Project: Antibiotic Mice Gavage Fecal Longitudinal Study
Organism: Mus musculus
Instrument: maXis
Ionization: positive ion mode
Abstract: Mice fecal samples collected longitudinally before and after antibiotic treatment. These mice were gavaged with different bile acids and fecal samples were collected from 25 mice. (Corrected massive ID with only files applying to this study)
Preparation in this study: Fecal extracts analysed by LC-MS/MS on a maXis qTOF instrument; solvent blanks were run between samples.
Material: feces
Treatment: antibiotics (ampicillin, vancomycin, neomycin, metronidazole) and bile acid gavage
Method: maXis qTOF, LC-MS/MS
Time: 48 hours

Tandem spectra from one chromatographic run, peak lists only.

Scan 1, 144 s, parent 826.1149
- main peaks: 188.0706; 205.0981; 622.0277
- other peaks: 126.0562; 138.0550; 146.0585; 167.0331; 168.0677; 186.0768; 187.0814; 189.0687; 198.0805; 204.0548; 204.0895; 228.1496; 235.1045; 262.1110; 274.0904; 280.1182; 289.0499; 325.0923; 366.1481; 372.0952; 386.0836; 396.1723; 557.4473; 623.0315; 623.9399; 624.0392; 732.2581

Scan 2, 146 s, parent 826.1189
- main peaks: 188.0708; 205.0956; 622.0270
- other peaks: 117.0773; 121.0295; 127.0419; 137.0663; 138.0556; 146.0312; 159.0940; 163.0663; 168.0645; 169.0518; 179.0306; 186.0718; 189.0739; 204.0875; 224.0959; 275.0923; 318.0887; 323.0007; 420.1966; 436.2579; 458.1063; 518.1566; 539.9930; 620.3096; 621.9180; 623.0319; 624.0080; 721.2681

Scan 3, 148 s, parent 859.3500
- main peaks: 163.0586; 204.0874; 366.1396; 704.3431; 705.3459
- other peaks: 126.0557; 127.0336; 138.0578; 145.0492; 167.0333; 168.0658; 173.0908; 174.0915; 186.0779; 205.0905; 274.0906; 274.1425; 275.0937; 292.1031; 325.1108; 367.1500; 431.2057; 437.2155; 454.2154; 454.7172; 501.2710; 514.1765; 528.1962; 529.1931; 532.2584; 533.2727; 535.2437; 657.2408; 690.2460; 691.2607; 852.2970

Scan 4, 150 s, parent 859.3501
- main peaks: 163.0595; 173.0924; 204.0860; 366.1398; 704.3461; 705.3516
- other peaks: 127.0412; 138.0576; 145.0495; 164.0641; 168.0654; 186.0767; 205.0918; 206.0881; 274.1395; 325.1128; 329.1849; 330.1835; 367.1438; 431.2156; 432.2134; 454.2142; 454.7179; 501.2666; 502.2681; 528.1921; 529.1993; 532.2584; 533.2695; 535.2475; 535.7480; 690.2411; 697.3026; 706.3521; 735.3458; 852.3021

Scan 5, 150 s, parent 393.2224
- main peaks: 164.1085; 196.1347; 212.1292; 230.1387; 309.1753
- other peaks: 84.0815; 91.0530; 96.0440; 110.0675; 112.0373; 129.0974; 130.0640; 135.0778; 138.0559; 141.1017; 144.0647; 150.0900; 152.1022; 168.1040; 170.1109; 175.0886; 177.0870; 180.1035; 182.1106; 194.1206; 196.1017; 203.0841; 210.1136; 212.0940; 216.1189; 231.1681; 263.1801; 310.1824; 311.1853; 340.1897; 391.1994

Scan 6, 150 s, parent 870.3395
- main peaks: 163.0610; 204.0847; 325.1139; 366.1360; 528.1879; 704.3448; 726.3209
- other peaks: 127.0387; 138.0541; 145.0442; 164.0613; 168.0682; 173.0928; 205.0852; 274.1390; 275.0841; 292.0957; 330.1642; 347.0908; 367.1380; 454.2157; 455.2225; 501.2681; 523.2643; 529.1968; 535.7492; 539.2404; 616.2884; 616.7838; 690.2437; 697.2811; 705.3462; 706.3491; 727.3327; 852.2974; 870.3519

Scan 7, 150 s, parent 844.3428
- main peaks: 163.0591; 173.0924; 204.0880; 274.1378; 366.1419; 704.3483
- other peaks: 109.0298; 127.0367; 145.0524; 163.0314; 164.0627; 165.0662; 168.0625; 186.0758; 205.0972; 295.0701; 295.1008; 297.1144; 325.1082; 329.1859; 342.1485; 366.0614; 367.1438; 431.2199; 454.2157; 454.7157; 455.1702; 501.2606; 502.2740; 514.2399; 528.1987; 529.1968; 532.2518; 533.2638; 668.3421; 705.3599

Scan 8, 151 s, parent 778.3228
- main peaks: 163.0604; 173.0908; 204.0864; 366.1382; 704.3457
- other peaks: 85.0289; 126.0559; 127.0381; 138.0554; 144.0661; 145.0460; 168.0641; 186.0759; 187.0770; 205.0899; 206.0913; 228.1309; 274.1385; 325.1184; 329.1799; 367.1396; 431.2135; 440.1980; 454.2132; 454.7188; 501.2710; 528.2005; 532.2650; 533.2571; 535.2434; 535.7358; 686.3347; 690.2394; 704.2568; 705.3538; 706.3493

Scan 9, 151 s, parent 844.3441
- main peaks: 163.0607; 204.0860; 295.1021; 366.1369; 704.3422
- other peaks: 138.0560; 145.0481; 164.0641; 168.0653; 173.0930; 205.0872; 206.0911; 242.0739; 274.1377; 296.1114; 311.1793; 325.1168; 329.1817; 367.1464; 368.1408; 434.2046; 437.2121; 454.2135; 454.7331; 501.1418; 501.2741; 528.1969; 532.2644; 535.2368; 616.2727; 660.2391; 690.2708; 705.3498; 706.3456; 798.3046; 822.3015

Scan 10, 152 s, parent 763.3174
- main peaks: 163.0599; 173.0925; 204.0864; 704.3456
- other peaks: 115.0362; 126.0553; 127.0412; 138.0558; 145.0488; 146.0529; 168.0665; 186.0751; 205.0893; 251.1425; 274.1328; 275.1392; 295.1033; 324.1386; 329.1831; 366.1401; 367.1445; 431.2148; 432.2115; 454.2222; 454.7238; 501.2654; 502.2716; 528.1951; 532.2612; 533.2659; 609.2861; 668.3182; 686.3398; 705.3472; 706.3496; 735.3435

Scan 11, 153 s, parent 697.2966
- main peaks: 173.0940; 204.0858; 324.1339
- other peaks: 126.0535; 128.0474; 129.0533; 138.0530; 139.0566; 145.0495; 161.0468; 163.0591; 168.0632; 169.0662; 186.0746; 190.0420; 208.0623; 228.1318; 274.1353; 298.0732; 316.0885; 317.0926; 325.1122; 325.1367; 326.1380; 327.1849; 334.0909; 366.1374; 368.1344; 369.1329; 402.1844; 431.2120; 458.1553; 501.2630; 528.2051; 532.2632; 569.2304

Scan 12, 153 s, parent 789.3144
- main peaks: 163.0607; 173.0922; 204.0867; 366.1435; 704.3420
- other peaks: 126.0543; 127.0402; 138.0585; 145.0492; 164.0640; 168.0684; 205.0902; 228.1334; 274.1334; 324.1385; 325.1111; 347.0929; 356.1948; 363.1562; 367.1581; 368.1278; 436.1929; 454.2130; 465.2054; 501.2787; 509.1520; 528.1898; 529.2027; 532.2668; 657.2430; 690.2443; 705.3526; 707.5641; 708.7883; 726.3339; 728.3334

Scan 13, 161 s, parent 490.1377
- main peaks: 161.0594; 193.0851
- other peaks: 81.0330; 86.0980; 105.0670; 133.0618; 134.0574; 136.0779; 139.0913; 146.0641; 147.1107; 152.0693; 159.0913; 162.0625; 171.0640; 183.1099; 186.0466; 186.1214; 194.0905; 200.1049; 201.1245; 210.0588; 212.1306; 215.1331; 217.0738; 226.1045; 237.1261; 243.1414; 243.1640; 262.0409; 271.1106; 274.0948; 275.1662; 287.0645; 292.0684; 353.0827

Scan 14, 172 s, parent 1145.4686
- main peaks: 233.1497; 497.2589; 498.2634
- other peaks: 123.0467; 145.0484; 204.0828; 215.1433; 265.1244; 300.0908; 348.1565; 349.1554; 366.1393; 387.1533; 397.1526; 402.2519; 442.2707; 446.1251; 454.2648; 461.1785; 461.2497; 479.2436; 480.2426; 499.2669; 508.2764; 530.1931; 539.2613; 624.2941; 659.3178; 660.3192; 821.3146; 821.3646; 822.3820; 945.2613; 951.3947; 983.4182; 984.4360

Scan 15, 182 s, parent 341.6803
- main peaks: 110.0721; 324.1282
- other peaks: 83.0591; 86.0972; 102.0564; 111.0739; 116.0692; 136.0805; 150.0657; 156.0767; 157.0770; 159.0765; 166.0529; 177.0511; 181.1077; 185.0907; 187.1079; 190.0629; 200.1364; 201.1235; 207.0876; 208.0880; 212.0928; 221.1055; 235.0865; 249.0991; 252.1060; 253.0974; 267.1068; 270.1209; 278.1240; 279.1074; 288.1089; 306.1195; 307.1151; 325.1328

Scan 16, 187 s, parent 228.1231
- main peaks: 115.0542; 183.0906
- other peaks: 81.9558; 95.0883; 116.0567; 118.0613; 127.0602; 128.0374; 135.1133; 141.0622; 142.0661; 143.0744; 149.1133; 154.0594; 166.0588; 167.0626; 168.0679; 169.0729; 170.0625; 174.0923; 182.0835; 182.1639; 184.0637; 184.0954; 185.0696; 191.0401; 199.0617; 212.1368

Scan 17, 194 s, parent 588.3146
- main peaks: 213.1234; 279.1437; 310.1765; 311.1797
- other peaks: 136.0772; 146.0592; 156.1148; 162.0544; 166.0600; 167.1114; 174.0534; 175.0800; 181.0640; 183.0744; 188.0664; 189.1067; 192.0736; 195.1093; 202.1256; 212.0898; 213.0926; 214.1296; 216.0972; 258.1049; 265.1026; 268.0839; 280.1493; 280.1693; 284.1280; 287.1921; 373.2024; 376.1984; 377.2032; 430.1742; 585.3073; 586.2797

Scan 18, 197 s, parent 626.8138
- main peaks: 159.0735; 187.1061; 300.1551; 623.0372; 624.0319
- other peaks: 156.0819; 173.0758; 187.0496; 187.0733; 188.1085; 190.0531; 195.1129; 206.0779; 207.0672; 213.0881; 213.1247; 245.1335; 247.1044; 255.1408; 268.0920; 274.1403; 285.1188; 289.1086; 295.1089; 302.1316; 316.0944; 334.0948; 339.1005; 341.1057; 371.1932; 467.2930; 547.2617; 571.2973; 608.1787; 624.3030; 625.0365

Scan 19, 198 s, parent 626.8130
- main peaks: 187.0672; 187.1093; 300.1529; 623.0352; 624.0278
- other peaks: 86.0951; 97.0285; 122.0300; 147.0746; 157.1368; 159.0717; 177.0482; 185.0924; 195.0723; 197.1292; 203.0835; 206.0794; 207.0652; 213.1156; 215.1391; 228.1419; 229.1444; 255.1453; 269.1154; 273.1710; 274.1439; 292.1746; 301.1472; 350.1616; 353.1268; 398.1985; 413.1294; 622.0229; 623.9786; 625.0306; 625.2125

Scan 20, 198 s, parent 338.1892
- main peaks: 175.0381; 207.0650
- other peaks: 108.0424; 114.1013; 115.0892; 117.0326; 119.0506; 131.1301; 144.0964; 145.0284; 147.0452; 149.0636; 157.0867; 157.1116; 167.1138; 175.1208; 176.0448; 177.0550; 178.0578; 179.0690; 208.0659; 209.0689; 220.1709; 278.1374; 313.1324; 320.1628; 338.1866

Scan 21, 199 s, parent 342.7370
- main peaks: 86.0983; 116.0694; 147.1117; 199.1804; 244.1658
- other peaks: 83.0612; 84.0460; 87.1030; 104.1082; 110.0738; 129.1083; 130.0857; 131.0842; 155.0825; 164.0734; 167.0698; 171.1087; 173.1120; 181.0912; 192.1059; 197.1255; 206.0655; 210.1507; 211.1434; 214.1441; 226.0272; 226.1529; 227.1405; 227.1768; 229.1539; 239.0764; 245.1687; 246.1251; 249.1131; 297.1257; 299.1068

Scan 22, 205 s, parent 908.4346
- main peaks: 506.2580; 507.2600; 908.4338
- other peaks: 116.0721; 159.1052; 177.0502; 188.0292; 233.1218; 246.1426; 261.1219; 278.1520; 286.1019; 304.1189; 305.1200; 328.1311; 355.1285; 361.1880; 366.1474; 381.1007; 385.1621; 389.1797; 390.1895; 403.1766; 405.1749; 407.1985; 409.2080; 488.2472; 489.2410; 493.2816; 508.2687; 663.3107; 692.3544; 736.2583; 773.3710; 791.3411; 792.3425

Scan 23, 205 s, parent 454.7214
- main peaks: 116.0719; 206.1160; 228.1336; 233.1259; 286.1037; 294.2180
- other peaks: 101.0590; 118.0883; 136.0758; 137.0780; 147.0445; 159.0902; 163.0423; 177.0556; 181.0596; 183.1124; 183.1452; 199.1112; 199.1440; 204.1032; 213.1228; 222.1100; 223.1438; 229.1164; 229.1553; 262.1395; 268.1015; 277.1900; 280.1896; 295.2214; 308.1913; 310.2144; 314.1294; 339.1729; 385.1683; 453.2208

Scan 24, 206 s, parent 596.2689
- main peaks: 110.0715; 156.0773; 177.0539; 265.1592
- other peaks: 124.0347; 137.0633; 142.0785; 145.0221; 162.0562; 167.0647; 178.0498; 179.0638; 181.0491; 181.0929; 188.0316; 207.0719; 213.1212; 241.0768; 255.1008; 266.1558; 268.0811; 301.1086; 325.0674; 347.1461; 356.0871; 367.0778; 368.1878; 369.1749; 379.0576; 388.1411; 409.0872; 417.1523; 422.0833; 439.1022; 446.1483; 511.1180

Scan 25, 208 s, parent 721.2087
- main peaks: 162.0543; 190.0489; 208.0611; 316.0840; 334.0948
- other peaks: 116.0694; 127.0398; 128.0769; 145.0484; 163.0574; 174.0489; 177.0508; 191.0550; 197.1259; 209.0591; 218.1148; 223.0626; 229.1567; 232.0594; 235.0766; 245.1521; 265.1472; 268.0761; 270.0800; 293.1592; 298.0717; 317.0859; 333.1163; 352.1025; 354.1122; 478.1191; 479.1375; 488.2654; 493.2780; 494.2933; 559.1447

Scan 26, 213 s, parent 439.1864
- main peaks: 184.0729; 201.0539; 256.0589; 265.0836; 291.0602; 323.0909; 324.0966
- other peaks: 86.0951; 91.0559; 104.1061; 106.0679; 120.0819; 129.1015; 131.0854; 136.0750; 145.0274; 147.0424; 166.0674; 175.1176; 177.0533; 180.0746; 186.0373; 201.1273; 220.1459; 228.0446; 237.0873; 262.1477; 263.0652; 271.0912; 292.1021; 296.1074; 297.1142; 308.0673; 394.1590; 395.1637; 422.1557

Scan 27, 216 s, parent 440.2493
- main peaks: 116.0697; 147.0430; 206.1176; 277.1918; 294.2169; 440.2516
- other peaks: 120.0817; 136.0770; 146.0601; 148.0426; 175.1161; 177.0543; 183.1169; 184.0760; 187.1040; 204.0991; 205.1327; 207.1167; 213.1238; 214.1232; 215.1392; 218.1158; 223.1409; 225.1239; 256.0551; 276.1817; 276.2071; 278.1946; 279.1301; 292.1998; 295.2226; 323.0948; 357.1783; 422.1687; 423.2218; 424.2245

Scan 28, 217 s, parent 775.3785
- main peaks: 186.1225; 214.1173; 327.2043; 456.2443
- other peaks: 160.0431; 177.0507; 187.1285; 209.1346; 213.1286; 214.0791; 215.1174; 243.1416; 263.1358; 305.1731; 310.1745; 315.1709; 323.1574; 328.1932; 334.1194; 350.1146; 359.1799; 420.2060; 435.2289; 439.2163; 457.2538; 470.2160; 471.2237; 513.2595; 585.2889; 668.8254; 719.3367; 753.3675; 771.3730; 772.3773; 773.3830; 775.3765

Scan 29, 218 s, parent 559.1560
- main peaks: 162.0548; 190.0509
- other peaks: 116.0744; 120.0811; 130.0680; 146.0591; 147.0407; 148.0350; 159.0912; 163.0568; 164.0623; 171.1133; 177.0546; 189.0719; 190.0036; 191.0543; 192.0652; 208.0585; 209.0653; 221.1269; 229.1533; 242.0887; 244.0964; 251.1425; 262.0717; 268.0781; 269.1539; 270.0685; 279.1345; 287.1608; 305.1663; 312.1543; 316.0742; 330.1724; 334.0927; 350.2121

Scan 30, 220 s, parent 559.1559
- main peaks: 162.0541; 190.0510; 208.0603
- other peaks: 86.0982; 110.0719; 116.0710; 146.0629; 156.0780; 163.0602; 177.0529; 183.1150; 192.0673; 192.0895; 201.1208; 209.0608; 209.1336; 213.1357; 215.1380; 219.1190; 221.1266; 226.1192; 229.1483; 234.1240; 249.1217; 251.1376; 265.1525; 269.1443; 279.1208; 280.1301; 287.1536; 297.1464; 312.1450; 323.1120; 352.1036; 380.2367; 462.2404

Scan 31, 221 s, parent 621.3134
- main peaks: 177.0549; 263.1381; 295.1641; 477.9893; 540.0058; 558.0127
- other peaks: 116.0697; 136.0730; 207.0674; 213.1239; 218.1045; 222.0988; 251.1414; 265.1496; 267.1691; 279.1297; 289.9427; 290.9294; 293.1502; 296.1689; 313.1746; 323.1588; 331.1836; 331.9536; 363.1837; 391.9694; 393.9690; 395.9615; 413.9790; 415.9727; 440.2231; 455.9884; 457.9849; 475.9937; 541.0118; 559.0136

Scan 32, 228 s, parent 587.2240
- main peaks: 177.0546
- other peaks: 119.0526; 124.0390; 127.0404; 136.0773; 138.0555; 145.0297; 147.0427; 149.0617; 156.0707; 170.0834; 172.1532; 177.0224; 178.0277; 178.0565; 184.0744; 201.1241; 213.1239; 217.0842; 218.1106; 226.1152; 227.1162; 230.1427; 235.1447; 265.1561; 268.0834; 276.1411; 299.2048; 309.0457; 322.2090; 328.0857; 351.1812; 360.2036; 424.7005; 441.1800; 455.9890

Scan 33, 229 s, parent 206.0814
- main peaks: 128.0484; 132.0443; 146.0597
- other peaks: 77.0394; 90.0501; 91.0529; 101.0375; 104.0477; 105.0303; 105.0699; 117.0574; 118.0661; 119.0699; 121.0769; 124.9192; 129.0494; 130.0569; 133.0494; 135.0479; 147.0643; 148.0788; 171.1010; 179.0681

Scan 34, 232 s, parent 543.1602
- main peaks: 146.0601
- other peaks: 86.0993; 107.0905; 109.0321; 116.0723; 120.0798; 122.0605; 126.0198; 127.0814; 128.0535; 130.0894; 130.1069; 136.0658; 145.0305; 147.0388; 147.0639; 149.0600; 155.1145; 162.0543; 163.1176; 174.0551; 175.0570; 183.1432; 187.1149; 190.0525; 192.0665; 207.1203; 217.1353; 220.1267; 239.1721; 246.0691; 266.1439; 280.0797; 290.1278; 300.1315; 324.2154

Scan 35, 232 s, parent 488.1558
- main peaks: 146.0598; 177.0537
- other peaks: 91.0551; 98.0588; 106.0257; 109.0296; 116.0715; 120.0825; 130.0436; 136.0783; 145.0295; 147.0606; 148.0605; 162.0566; 166.0538; 170.0638; 173.0981; 174.0535; 175.1246; 183.1468; 192.0612; 197.0800; 197.1327; 198.0866; 199.1420; 211.1431; 215.0896; 216.0987; 217.1308; 245.1343; 257.1283; 265.1344; 280.1302; 287.1426; 293.1346; 377.1815

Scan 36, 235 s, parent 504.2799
- main peaks: 228.0469; 416.2664; 504.2781
- other peaks: 116.0699; 120.0807; 143.1191; 163.1042; 167.0519; 177.0557; 182.0674; 184.0367; 187.1066; 197.0801; 197.1307; 213.1158; 214.0910; 215.1350; 215.1736; 229.0479; 244.1347; 255.0669; 256.0424; 274.0540; 331.0738; 357.2626; 372.2780; 401.2574; 416.2263; 417.2689; 442.2801; 458.2721; 461.2917; 462.2658; 463.2672; 463.2921; 486.2841

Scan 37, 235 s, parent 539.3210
- main peaks: 116.0689; 146.0589; 174.0530; 192.0660; 539.3165
- other peaks: 120.0789; 147.1056; 153.0532; 162.0606; 166.0471; 175.1238; 177.0560; 183.1246; 187.1126; 190.0475; 191.0704; 196.1413; 197.1274; 197.1430; 200.1332; 207.0632; 208.0644; 214.1568; 246.1227; 252.1685; 263.1563; 273.1606; 274.1669; 288.1519; 292.1064; 319.1996; 360.2297; 361.1697; 376.2453; 393.2855; 522.2802

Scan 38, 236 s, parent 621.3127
- main peaks: 218.1021; 263.1390; 331.1870; 359.1821; 477.9901; 540.0052; 558.0189
- other peaks: 116.0699; 177.0551; 200.0905; 217.1194; 219.1009; 220.1127; 245.1143; 264.1449; 285.1847; 290.9294; 297.1449; 311.9493; 313.1753; 331.9498; 332.1919; 333.2061; 341.1712; 351.9590; 352.9429; 393.9716; 395.9706; 413.9780; 414.9727; 415.9727; 455.9887; 475.9973; 506.2418; 541.0128; 559.0251

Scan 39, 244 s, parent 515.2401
- main peaks: 145.0277; 177.0541
- other peaks: 117.0318; 119.0839; 126.0201; 137.0627; 140.0807; 146.0340; 147.0264; 149.0585; 159.1176; 161.1342; 162.0530; 173.0931; 178.0583; 179.0632; 183.1204; 186.0487; 187.1442; 190.0489; 199.1471; 204.1019; 205.0922; 208.0630; 209.1296; 218.1162; 226.1258; 255.1461; 271.0613; 304.1442; 304.1679; 321.1725; 322.1606; 339.1935; 353.2504; 355.2503

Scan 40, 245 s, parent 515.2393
- main peaks: 177.0537
- other peaks: 85.0872; 120.0826; 126.0210; 130.0667; 133.1004; 137.0629; 145.0286; 147.0413; 147.1127; 149.0581; 150.0394; 160.1185; 162.0557; 173.1241; 178.0583; 179.0607; 204.0993; 207.0689; 207.1154; 208.0684; 209.1357; 213.1290; 215.1472; 222.1599; 227.1359; 248.1279; 271.0599; 317.2284; 321.1832; 326.1515; 336.2395; 337.2479; 339.1922; 352.1723; 353.2567
